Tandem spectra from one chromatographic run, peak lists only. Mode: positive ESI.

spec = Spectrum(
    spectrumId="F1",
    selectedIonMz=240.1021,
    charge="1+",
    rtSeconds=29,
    msms=[(240.1024, 100.0), (72.0812, 1.9), (152.9724, 1.7), (106.4925, 1.5), (54.2494, 1.4)]
)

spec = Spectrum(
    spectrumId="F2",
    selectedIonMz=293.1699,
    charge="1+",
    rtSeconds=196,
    msms=[(293.1703, 100.0), (229.0755, 12.2), (137.0459, 11.1), (153.8089, 8.4), (58.0499, 7.7)]
)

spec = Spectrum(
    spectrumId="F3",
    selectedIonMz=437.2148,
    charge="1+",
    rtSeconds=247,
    msms=[(437.2113, 100.0), (89.0598, 15.1), (133.0859, 12.4), (306.7968, 7.4), (179.1900, 6.2), (144.8441, 5.9), (292.0277, 5.9), (59.0496, 5.9), (75.0251, 5.3)]
)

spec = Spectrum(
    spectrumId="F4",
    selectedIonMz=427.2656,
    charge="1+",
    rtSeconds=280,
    msms=[(427.2660, 100.0), (101.0597, 11.1), (159.1008, 1.9), (79.8742, 1.9), (115.9508, 1.8)]
)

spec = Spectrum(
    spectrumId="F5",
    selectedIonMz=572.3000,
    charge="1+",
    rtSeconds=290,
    msms=[(104.1070, 100.0), (86.0965, 22.0), (513.2242, 19.8), (389.2301, 8.1)]
)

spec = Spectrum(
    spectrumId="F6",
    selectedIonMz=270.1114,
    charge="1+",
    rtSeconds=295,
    msms=[(105.0336, 100.0), (270.1112, 63.2), (81.0701, 11.4), (93.0696, 8.2), (50.0601, 5.4)]
)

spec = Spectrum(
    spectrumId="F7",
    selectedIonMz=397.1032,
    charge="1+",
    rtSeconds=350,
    msms=[(85.0285, 100.0), (119.0851, 12.3), (397.1041, 8.5), (115.9634, 7.3), (60.0813, 6.9)]
)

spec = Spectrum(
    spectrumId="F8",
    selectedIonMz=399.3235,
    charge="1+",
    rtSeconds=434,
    msms=[(184.0733, 100.0), (57.0705, 98.0), (85.0286, 77.1), (177.2073, 57.5), (352.3411, 53.7), (133.9862, 53.1), (55.0545, 49.4), (54.9570, 43.0)]
)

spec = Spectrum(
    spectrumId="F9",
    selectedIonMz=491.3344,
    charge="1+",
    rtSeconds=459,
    msms=[(491.3329, 100.0), (67.0546, 13.1), (109.1011, 11.1), (81.0700, 8.6), (95.0855, 7.6), (99.0804, 6.4), (337.7930, 5.8), (180.1659, 5.3), (90.0318, 5.3), (105.0695, 4.7), (72.9984, 4.4)]
)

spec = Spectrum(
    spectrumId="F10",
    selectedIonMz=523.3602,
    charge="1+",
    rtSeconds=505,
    msms=[(523.3606, 100.0), (282.1329, 3.9), (184.0733, 3.7), (81.0701, 3.6), (306.1323, 3.4), (104.1069, 3.4), (100.9926, 3.3), (264.1217, 3.2), (67.0546, 3.2), (93.0301, 3.0), (68.9512, 2.8), (119.1382, 2.8), (69.9862, 2.6)]
)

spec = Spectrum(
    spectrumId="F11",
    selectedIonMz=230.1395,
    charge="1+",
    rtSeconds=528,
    msms=[(230.1418, 100.0), (148.0868, 30.6), (67.0545, 27.1), (109.1014, 14.0), (58.0656, 9.8)]
)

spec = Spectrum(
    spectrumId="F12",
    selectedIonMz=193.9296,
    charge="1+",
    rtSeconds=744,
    msms=[(135.0441, 100.0), (188.9245, 42.8), (193.9299, 36.5), (58.0656, 29.4), (170.9138, 24.0), (170.9731, 15.3), (141.9701, 12.9), (113.9637, 6.4), (111.9684, 5.3), (129.9793, 3.5), (107.0494, 3.0)]
)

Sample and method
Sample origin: Mus musculus
Acquired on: Q Exactive
Preparation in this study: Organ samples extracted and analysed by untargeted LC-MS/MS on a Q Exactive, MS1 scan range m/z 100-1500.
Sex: female
Material: lung
Title: ABX 3D Mouse Plates 22-28
Repository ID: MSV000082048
